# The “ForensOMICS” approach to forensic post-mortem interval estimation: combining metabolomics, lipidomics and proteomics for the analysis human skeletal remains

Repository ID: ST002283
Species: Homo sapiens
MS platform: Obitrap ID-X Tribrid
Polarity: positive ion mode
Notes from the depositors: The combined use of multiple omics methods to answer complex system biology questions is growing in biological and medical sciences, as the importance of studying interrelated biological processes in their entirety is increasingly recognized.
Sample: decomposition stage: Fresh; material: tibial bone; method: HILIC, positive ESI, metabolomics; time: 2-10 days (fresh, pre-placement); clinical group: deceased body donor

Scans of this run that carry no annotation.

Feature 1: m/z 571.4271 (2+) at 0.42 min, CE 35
133.085 26
173.460 100
177.111 11
237.400 8
241.542 7
243.151 10
375.732 8
388.197 8
669.271 10
885.535 10

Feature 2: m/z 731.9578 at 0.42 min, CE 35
87.044 27
89.060 100
95.981 18
121.155 19
133.086 71
140.819 16
177.112 33
221.124 25
284.705 18
703.977 21

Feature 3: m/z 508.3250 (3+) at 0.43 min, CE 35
133.085 76
173.464 100
177.111 44
221.137 20
452.288 18
491.430 78
539.161 16
570.525 15
858.912 15
1318.026 17

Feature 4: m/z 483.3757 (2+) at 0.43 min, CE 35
133.085 44
173.458 100
177.111 43
283.173 29
285.695 15
323.805 16
375.798 19
399.097 18
416.176 16
449.595 17

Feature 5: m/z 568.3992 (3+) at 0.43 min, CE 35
173.462 100
177.112 13
199.124 14
213.144 11
336.660 10
389.988 11
446.311 11
460.261 11
551.450 36
604.196 12

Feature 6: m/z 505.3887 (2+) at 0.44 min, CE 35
133.085 100
173.456 70
173.465 100
177.111 31
218.184 15
221.138 16
362.222 24
455.828 15
547.331 17
591.359 23

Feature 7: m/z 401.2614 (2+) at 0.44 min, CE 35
89.059 98
133.085 62
147.344 58
147.353 87
147.361 100
147.380 56
173.457 93
173.464 57
325.285 53
571.464 53

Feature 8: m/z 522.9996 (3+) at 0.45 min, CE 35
133.085 67
173.455 20
173.464 100
177.111 34
199.124 23
221.137 21
261.811 14
418.082 16
1302.052 14
1563.330 15

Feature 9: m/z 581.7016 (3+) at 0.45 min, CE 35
173.461 100
177.111 54
221.138 71
282.278 72
299.304 52
353.118 47
419.370 45
488.193 46
641.755 47
761.339 53

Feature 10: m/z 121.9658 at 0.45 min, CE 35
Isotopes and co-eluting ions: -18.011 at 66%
59.887 58
61.911 61
94.065 100

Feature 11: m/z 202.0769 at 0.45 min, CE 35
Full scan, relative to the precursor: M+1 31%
73.030 3
77.141 3
89.956 3
93.422 3
153.598 3
171.780 3
173.461 33
194.378 3
202.077 100

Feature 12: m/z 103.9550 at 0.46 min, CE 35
58.065 100
58.076 44
60.081 50
62.929 83
69.886 43
74.982 40
82.895 37

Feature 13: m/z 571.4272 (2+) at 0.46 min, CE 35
133.085 74
173.462 100
177.111 32
188.249 10
237.868 10
361.589 11
384.540 10
398.883 10
428.758 13
524.867 13

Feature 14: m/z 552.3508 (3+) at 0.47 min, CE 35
173.457 100
173.466 62
173.472 16
177.111 23
274.666 15
295.483 17
535.455 59
842.007 15
992.997 16
1393.702 17

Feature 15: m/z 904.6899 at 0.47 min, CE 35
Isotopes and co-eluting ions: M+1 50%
97.945 60
103.036 54
116.129 56
133.085 87
156.086 82
164.927 79
283.981 98
285.731 100

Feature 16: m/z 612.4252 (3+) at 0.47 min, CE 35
147.344 61
147.352 81
147.361 100
147.378 51
173.457 68
173.465 74
177.112 77
257.684 50
595.477 79
1817.548 55

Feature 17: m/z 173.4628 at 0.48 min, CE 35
51.919 84
76.079 94
110.953 95
142.043 100

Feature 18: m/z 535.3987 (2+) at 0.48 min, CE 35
133.085 87
147.339 52
147.348 53
147.357 74
147.368 57
173.463 100
256.124 44
318.470 51
471.796 60
724.260 47

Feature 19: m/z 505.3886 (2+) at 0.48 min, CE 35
133.085 100
155.098 15
173.457 71
173.466 36
177.111 45
207.390 16
362.221 33
362.723 30
394.326 16
519.138 17

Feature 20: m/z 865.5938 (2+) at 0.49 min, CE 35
164.370 6
173.459 100
183.853 8
199.588 7
247.389 8
292.179 8
318.001 9
411.043 8
518.476 8
1581.533 10

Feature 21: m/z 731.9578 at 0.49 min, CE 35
89.060 100
100.857 12
133.086 45
150.850 13
177.112 29
221.139 24
369.175 13
533.212 16

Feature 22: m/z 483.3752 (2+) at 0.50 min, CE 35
133.085 43
173.461 100
177.112 20
191.185 10
197.040 10
283.174 19
284.176 13
340.208 18
446.168 10
495.202 10

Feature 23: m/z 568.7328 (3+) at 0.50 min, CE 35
173.463 100
177.112 17
190.699 12
226.174 13
527.528 13
529.342 13
530.325 17
551.451 44
663.575 16
737.634 13

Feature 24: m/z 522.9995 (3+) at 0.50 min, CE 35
133.085 100
147.347 29
147.354 47
147.365 38
147.372 33
173.461 68
177.111 66
221.138 28
299.028 30
363.295 30

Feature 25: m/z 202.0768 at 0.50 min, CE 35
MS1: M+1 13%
56.401 3
57.506 3
111.298 3
138.536 3
145.697 4
173.454 9
173.463 39
197.644 3
202.077 100

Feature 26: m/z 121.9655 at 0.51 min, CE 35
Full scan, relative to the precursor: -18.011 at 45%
79.054 100
89.023 87
108.036 94
110.039 87

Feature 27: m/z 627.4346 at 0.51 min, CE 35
83.016 40
87.043 59
89.059 96
133.085 100
182.044 46
252.208 50
272.258 42
275.740 49
279.020 39
537.028 54

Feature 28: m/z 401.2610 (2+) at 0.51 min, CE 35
89.059 96
133.085 65
147.329 59
147.347 58
147.356 100
147.365 90
147.373 77
173.461 96
177.111 75
526.350 57

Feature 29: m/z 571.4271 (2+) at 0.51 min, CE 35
117.090 17
133.085 100
173.460 50
177.111 64
247.069 15
385.368 17
428.260 17
428.760 15
563.418 24
905.689 20

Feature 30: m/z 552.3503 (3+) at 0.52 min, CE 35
173.461 100
177.111 29
199.123 11
221.137 15
221.637 8
386.495 8
408.040 8
535.455 46
843.686 9
924.468 9
